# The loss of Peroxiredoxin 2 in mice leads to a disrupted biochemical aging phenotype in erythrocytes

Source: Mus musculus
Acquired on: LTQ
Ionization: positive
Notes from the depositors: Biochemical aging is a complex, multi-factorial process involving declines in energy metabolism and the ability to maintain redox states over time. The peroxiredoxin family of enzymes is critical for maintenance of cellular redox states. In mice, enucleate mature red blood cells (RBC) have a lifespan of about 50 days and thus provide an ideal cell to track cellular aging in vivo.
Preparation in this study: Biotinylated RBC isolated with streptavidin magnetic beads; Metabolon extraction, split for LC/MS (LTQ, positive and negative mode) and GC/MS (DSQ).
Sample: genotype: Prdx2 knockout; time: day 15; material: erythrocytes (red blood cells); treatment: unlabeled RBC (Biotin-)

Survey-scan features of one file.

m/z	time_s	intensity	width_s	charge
648.1	281	1.0e4	3	-
682.9	282	5.0e4	2	-
550.2	282	4.7e4	3	1
684.3	282	2.8e4	2	1
674.2	282	2.0e4	2	-
552.7	282	1.9e4	3	-
420.1	282	1.5e4	7	-
154.2	282	1.4e4	10	-
677.4	282	1.3e4	4	-
666.3	282	1.2e4	2	-
543.1	282	1.2e4	3	-
317.1	282	2.2e4	5	-
670.2	282	2.1e4	2	-
551.8	282	2.0e4	2	-
305.2	282	1.5e4	7	-
680.5	282	1.4e4	2	1
546.5	282	1.1e4	2	-
351.6	282	1.1e4	3	-
559.9	282	6.8e4	2	-
694.2	282	6.6e4	2	1
558.9	282	5.6e4	2	-
545.1	282	1.9e4	2	-
700.8	282	1.9e4	3	-
686.0	282	1.7e4	2	-
344.2	282	1.4e4	7	-
688.0	282	1.3e4	2	-
690.8	282	1.2e4	2	-
315.2	283	5.3e4	2	-
568.7	283	5.1e4	2	-
569.6	283	3.9e4	2	1
705.1	283	3.4e4	2	-
564.2	283	2.8e4	2	-
553.9	283	2.5e4	2	-
343.2	283	2.0e4	5	-
572.0	283	1.5e4	5	-
461.4	283	1.1e4	5	-
716.0	283	8.1e4	3	-
548.2	283	7.6e4	4	-
717.4	283	4.3e4	2	1
573.1	283	2.9e4	2	-
562.9	283	2.8e4	2	-
574.1	283	2.7e4	4	-
423.1	283	1.9e4	2	1
369.4	283	1.4e4	4	-
341.3	283	1.2e4	3	-
576.5	284	8.5e4	2	-
440.2	284	7.5e4	2	1
727.2	284	6.2e4	2	1
445.3	284	5.3e4	3	1
582.1	284	4.5e4	2	-
723.5	284	3.2e4	3	-
583.1	284	3.1e4	1	-
710.0	284	2.4e4	2	-
566.4	284	2.4e4	4	-
810.4	284	2.4e4	4	-
722.5	284	2.2e4	3	-
357.2	284	1.3e4	5	-
523.1	284	1.3e4	2	-
587.2	284	7.3e4	2	-
580.0	284	5.0e4	3	1
590.7	284	4.9e4	2	-
584.1	284	3.8e4	2	-
729.9	284	3.1e4	2	-
575.3	284	2.5e4	3	-
725.1	284	2.0e4	2	-
355.2	284	1.7e4	6	-
721.1	284	1.6e4	2	-
128.4	284	1.3e4	3	-
363.2	284	1.1e4	2	-
739.2	284	4.8e4	2	-
599.8	284	4.8e4	4	1
592.7	284	4.5e4	2	-
744.8	284	4.3e4	2	-
409.8	284	2.7e4	4	-
507.4	284	1.9e4	2	-
714.3	284	1.4e4	3	-
484.2	285	7.7e4	3	1
609.3	285	6.1e4	2	-
489.4	285	5.7e4	2	1
608.3	285	5.3e4	2	-
598.0	285	5.0e4	4	-
601.5	285	4.3e4	2	-
354.2	285	4.2e4	25	-
740.5	285	3.7e4	2	-
589.3	285	3.3e4	2	-
466.9	285	2.0e4	2	-
741.1	285	1.8e4	2	-
760.1	285	7.8e4	2	1
617.1	285	7.8e4	2	-
606.7	285	5.2e4	2	-
755.8	285	3.9e4	2	-
747.4	285	2.4e4	2	-
746.6	285	1.8e4	4	-
512.6	285	1.5e4	2	-
503.2	285	1.3e4	2	-
388.3	285	1.2e4	4	-
334.3	285	1.1e4	5	-
772.3	286	7.3e4	2	-
766.9	286	5.1e4	2	1
521.2	286	4.9e4	3	1
410.9	286	4.9e4	5	-
517.8	286	2.9e4	2	-
508.7	286	1.5e4	2	-
340.4	286	1.4e4	17	-
708.1	286	1.0e4	2	-
627.0	286	6.9e4	2	-
634.7	286	6.9e4	3	-
533.4	286	6.7e4	3	-
628.0	286	6.6e4	2	-
527.6	286	5.8e4	2	-
780.4	286	3.2e4	2	-
777.8	286	3.1e4	2	-
764.9	286	1.5e4	2	-
526.2	286	1.5e4	3	-
373.3	286	1.4e4	3	-
788.9	286	8.5e4	2	-
805.4	286	8.2e4	3	-
795.4	286	6.3e4	2	-
307.2	286	5.5e4	2	1
624.4	286	5.4e4	2	-
635.5	286	5.3e4	2	-
539.1	286	4.2e4	1	-
520.5	286	3.8e4	3	-
312.4	286	1.7e4	4	-
797.5	286	1.7e4	2	-
511.2	286	1.6e4	3	-
360.4	286	1.5e4	2	-
352.1	286	1.1e4	2	-
384.4	286	1.1e4	4	-
816.2	287	8.6e4	2	-
188.1	287	8.0e4	2	-
636.8	287	7.8e4	2	-
810.9	287	7.6e4	3	-
315.2	287	7.3e4	2	-
805.1	287	5.8e4	2	-
532.6	287	5.0e4	3	-
812.3	287	4.6e4	4	-
799.6	287	4.1e4	2	-
807.5	287	4.1e4	2	1
540.2	287	3.7e4	3	-
802.4	287	2.3e4	2	-
265.2	287	1.4e4	3	-
787.9	287	1.4e4	2	-
948.3	287	1.3e4	2	-
826.2	287	8.6e4	2	-
547.5	287	8.3e4	2	-
554.0	287	7.9e4	2	-
837.7	287	6.4e4	2	-
816.8	287	5.7e4	2	-
642.0	287	5.5e4	2	-
813.3	287	4.9e4	4	-
159.2	287	3.7e4	2	-
810.2	287	3.6e4	3	-
193.2	287	3.2e4	6	-
260.1	287	3.0e4	2	-
560.2	287	3.0e4	4	-
541.4	287	2.5e4	3	-
356.3	287	1.2e4	4	-
554.9	288	7.9e4	2	-
658.7	288	7.1e4	2	-
843.9	288	6.5e4	3	1
821.9	288	5.8e4	2	-
412.4	288	3.1e4	10	-
225.1	288	2.9e4	13	-
830.3	288	2.6e4	1	-
439.1	288	1.5e4	5	-
824.8	288	1.2e4	3	-
336.0	288	1.1e4	3	-
386.5	288	1.1e4	2	-
850.7	288	8.8e4	2	1
568.2	288	7.1e4	2	-
563.0	288	6.9e4	3	-
582.9	288	5.3e4	3	-
835.1	288	5.1e4	2	1
833.5	288	2.6e4	3	-
842.2	288	2.6e4	2	-
290.1	288	1.4e4	4	-
697.3	288	8.0e4	2	-
411.5	288	6.5e4	11	-
272.2	288	6.0e4	2	-
855.8	288	4.4e4	3	-
854.8	288	4.2e4	1	-
266.2	288	3.5e4	1	-
857.5	288	3.4e4	2	-
258.1	288	3.2e4	8	-
965.6	288	1.5e4	2	-
345.3	288	1.3e4	6	-
883.7	289	8.1e4	2	-
593.0	289	8.1e4	3	-
448.4	289	5.6e4	2	-
447.5	289	2.7e4	6	-
342.5	289	2.4e4	4	-
699.3	289	8.5e4	5	-
877.7	289	3.5e4	3	1
879.4	289	3.3e4	2	-
440.3	289	3.1e4	4	-
449.1	289	2.7e4	2	-
433.6	289	1.2e4	2	-
597.1	290	8.1e4	2	-
905.9	290	7.9e4	2	1
